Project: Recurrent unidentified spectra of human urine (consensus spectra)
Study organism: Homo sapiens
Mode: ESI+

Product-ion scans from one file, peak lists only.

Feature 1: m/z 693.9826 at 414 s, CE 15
159.0764 4
187.0712 11
244.0928 53
245.0963 5
287.1348 11
315.1299 100
316.1333 14
399.6904 19
400.1920 6
589.2744 5
589.6102 8

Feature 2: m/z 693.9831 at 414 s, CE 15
159.0761 6
187.0712 9
228.0978 5
244.0929 52
270.1081 4
287.1355 11
315.1299 100
316.1342 12
399.6903 17
400.1924 8
589.2731 9
589.6110 4

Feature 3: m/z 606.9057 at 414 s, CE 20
88.0396 4
120.0659 16
129.1023 5
201.1238 100
202.1273 6
229.1187 24
240.1349 4
306.9875 4
600.9032 20
601.2375 11
601.5748 6
606.9058 41

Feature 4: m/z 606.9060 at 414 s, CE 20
120.0659 20
129.1021 5
201.1234 100
229.1180 19
298.1401 4
600.9039 16
601.2341 11
601.5682 6
606.9059 14

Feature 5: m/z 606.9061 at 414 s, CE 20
88.0393 4
120.0657 20
201.1236 100
202.1268 6
229.1186 18
240.1342 5
600.9043 10
601.2380 9
606.9053 28

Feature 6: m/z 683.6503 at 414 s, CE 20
61.8893 8
68.9285 11
69.0896 13
99.1199 13
107.9344 8
112.9982 13
125.0145 10
134.8499 11
157.1499 14
172.0715 28
178.0718 14
201.1154 12
214.2684 12
229.2483 15
249.7521 8
300.0039 9
345.8103 14
370.2063 13
402.1260 14
429.0889 14
545.9138 12
547.7660 14
550.6061 14
646.3094 13
669.6314 14
678.3131 25
683.6503 100

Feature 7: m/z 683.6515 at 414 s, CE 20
53.0833 8
76.9076 4
87.0556 7
161.8464 4
172.0714 20
173.2009 7
240.1870 7
287.0986 8
324.0703 8
369.1711 8
402.1263 15
416.4159 4
417.0577 8
429.0898 8
433.2953 7
565.3776 7
571.8206 8
602.3867 7
643.6344 8
678.3071 13
683.6506 100

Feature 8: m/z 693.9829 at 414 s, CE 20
132.1388 4
159.0761 10
161.1679 4
187.0712 17
242.1135 8
244.0928 100
245.0968 12
270.1081 5
286.7449 4
287.1343 20
315.1298 81
316.1335 9
384.4688 4
389.0830 5
399.6906 31
484.7249 5
497.0908 4
521.7939 4
589.2752 18
589.6088 6

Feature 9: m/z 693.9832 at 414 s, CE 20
159.0764 12
187.0717 19
199.0719 4
228.0976 7
242.1126 5
244.0929 100
245.0966 4
270.1089 5
287.1347 13
315.1299 74
316.1337 8
399.6909 26
400.1921 7
589.2743 10
589.6110 10
589.9435 6

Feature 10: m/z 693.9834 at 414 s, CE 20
159.0763 10
178.2257 8
187.0717 16
228.0980 7
242.1136 9
244.0930 100
245.0965 8
270.1084 4
287.1353 15
315.1301 78
316.1325 7
399.6912 26
400.1930 5
589.2753 13
589.6075 10
589.9433 5

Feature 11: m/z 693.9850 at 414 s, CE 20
159.0769 9
187.0717 12
228.0985 8
242.1148 6
244.0933 100
245.0980 8
287.1358 13
315.1306 81
316.1342 9
399.6914 29
399.9077 4
400.1928 14
481.3145 5
535.4803 4
589.2751 11
589.6116 15
616.2386 4

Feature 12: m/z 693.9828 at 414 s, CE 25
159.0764 11
171.0761 7
187.0714 20
228.0977 7
242.1137 15
244.0927 100
245.0957 6
270.1082 7
287.1346 12
315.1297 28
399.6899 23
589.6089 7

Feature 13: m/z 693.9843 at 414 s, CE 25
86.0600 4
159.0767 14
171.0766 5
187.0716 23
199.0717 4
228.0987 9
242.1139 13
244.0931 100
245.0965 7
270.1082 4
287.1347 9
315.1304 33
356.1936 5
399.6908 24
400.1924 9

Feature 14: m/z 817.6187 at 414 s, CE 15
62.9721 5
127.0866 5
130.8796 5
155.0812 7
155.8462 4
269.0373 3
300.8210 4
416.0869 4
484.8745 5
518.4650 4
556.0565 5
618.3243 4
770.4084 5
817.6166 100

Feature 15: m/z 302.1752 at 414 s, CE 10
302.1750 100

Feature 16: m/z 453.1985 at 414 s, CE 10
453.1982 100

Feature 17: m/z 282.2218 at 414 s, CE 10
282.2217 100

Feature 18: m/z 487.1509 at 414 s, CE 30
114.0666 100
269.9878 4
311.9986 7
323.9998 5

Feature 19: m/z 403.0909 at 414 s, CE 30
156.0214 7
156.0771 4
199.0220 4
199.0637 100
227.0586 29
375.0962 8

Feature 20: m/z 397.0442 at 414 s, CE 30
221.0118 26
221.0782 23
221.0914 5
239.0224 100
240.0258 6
257.0330 28
281.0330 8

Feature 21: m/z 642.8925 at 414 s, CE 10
642.8920 58
643.0924 100
643.2929 83

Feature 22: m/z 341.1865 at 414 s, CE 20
164.0710 1
165.0744 1
318.9802 1
341.1866 100

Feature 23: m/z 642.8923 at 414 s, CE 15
642.8920 64
643.0923 100
643.2928 86

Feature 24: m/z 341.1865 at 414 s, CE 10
318.9804 1
341.1864 100

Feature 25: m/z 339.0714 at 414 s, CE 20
163.0392 100

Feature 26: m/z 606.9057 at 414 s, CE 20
88.0393 5
120.0658 18
129.1024 5
201.1236 100
202.1271 7
229.1185 19
240.1348 4
306.9862 7
600.9019 9
601.2359 9
601.5704 6
606.9051 28

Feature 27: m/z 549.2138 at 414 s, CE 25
275.1105 11
297.0924 100

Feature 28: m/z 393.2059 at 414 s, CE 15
213.1124 5
217.0969 1
218.0426 4
218.0807 1
265.0009 1
292.9965 1
309.1808 1
353.0175 2
357.2016 1
371.0280 2
375.2126 1
393.2048 100

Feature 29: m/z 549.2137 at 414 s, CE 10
275.1103 16
297.0923 100
549.2128 7

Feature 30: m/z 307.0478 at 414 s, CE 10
249.0422 4
263.0578 1
307.0476 100

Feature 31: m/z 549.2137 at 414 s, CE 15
275.1104 13
297.0923 100

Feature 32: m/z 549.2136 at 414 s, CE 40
275.1103 8
297.0922 100

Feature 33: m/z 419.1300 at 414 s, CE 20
61.0398 100
71.0857 5
85.1014 4
137.0599 16
149.0235 8
183.0653 10

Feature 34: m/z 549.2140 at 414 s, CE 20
275.1105 12
297.0924 100

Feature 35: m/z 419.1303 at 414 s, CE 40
61.0399 100
137.0600 30
149.0236 11
199.0279 4

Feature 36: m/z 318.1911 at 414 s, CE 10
130.0490 1
162.0213 1
229.0315 1
259.1174 1
273.0903 1
278.0450 1
295.8837 1
295.9024 2
318.1909 100

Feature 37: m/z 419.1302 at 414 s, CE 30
61.0399 100
71.0858 4
137.0599 27
149.0236 7

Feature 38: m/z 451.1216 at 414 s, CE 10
275.0892 15
407.1260 1
451.1203 100

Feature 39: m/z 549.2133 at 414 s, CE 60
165.0499 5
195.0605 7
209.0763 4
229.1047 10
297.0921 100

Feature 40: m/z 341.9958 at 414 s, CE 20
221.0124 5
239.0230 44
257.0335 25
300.9692 12
318.9798 100
336.9904 29

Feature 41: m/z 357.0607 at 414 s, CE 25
72.0796 4
84.0433 8
98.0590 5
99.0668 9
114.0362 8
119.0515 4
130.0489 100
136.0782 12
162.0211 94
178.0348 10
210.0070 21
216.1377 4

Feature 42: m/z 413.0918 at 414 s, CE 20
218.0406 100

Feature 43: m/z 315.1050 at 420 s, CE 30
84.9583 4
85.0270 7
121.0748 4
139.0379 6
139.0718 100
140.0693 11
162.9991 10
199.0205 14
201.0063 5
232.9276 8
250.9384 5
252.0208 10
270.0315 11
273.1006 5
275.0799 6
291.1114 7
315.1049 22

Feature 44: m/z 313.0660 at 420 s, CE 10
62.0598 1
137.0593 1
253.1282 2
313.0659 100

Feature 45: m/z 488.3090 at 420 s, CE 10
66.9566 1
120.1350 1
155.8097 1
178.2260 1
244.9895 1
265.0471 1
272.3242 1
273.9590 1
324.0304 1
347.2499 1
409.2113 1
468.5264 1
486.5759 1
488.3087 100

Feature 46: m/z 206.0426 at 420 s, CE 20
72.9611 20
88.0216 5
90.9717 22
116.0531 41
116.9756 7
119.9730 24
120.9707 52
134.9614 12
134.9862 7
135.9567 11
137.9835 10
138.9813 87
160.0759 18
160.1204 8
164.0790 9
177.9674 37
178.0501 32
178.0864 11
182.9711 16
182.9961 9
183.0330 14
188.0709 20
188.0918 7
188.1072 5
195.9093 5
201.0072 6
201.0437 23
206.0436 100

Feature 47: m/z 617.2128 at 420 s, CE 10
178.2280 5
315.1486 100
441.1803 5
617.2119 54

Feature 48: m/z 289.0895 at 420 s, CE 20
231.0842 3
289.0896 100

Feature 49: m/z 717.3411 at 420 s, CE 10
54.0456 5
72.9621 5
147.9053 6
178.2266 10
189.7869 5
191.0431 6
201.7822 5
244.9548 6
341.1861 100
364.1052 5
390.7666 5
445.9370 7
451.2969 5
486.3847 6
505.6741 5
570.7186 5
585.0059 5
607.6837 5

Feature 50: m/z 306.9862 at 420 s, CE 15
181.0237 2
225.0139 4
227.0292 43
263.0012 6
265.9752 4
306.9860 100

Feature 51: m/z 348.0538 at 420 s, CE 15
244.0315 40
262.0418 45
263.0028 7
280.0300 5
288.0210 78
306.0316 100
322.0510 10
348.0511 15
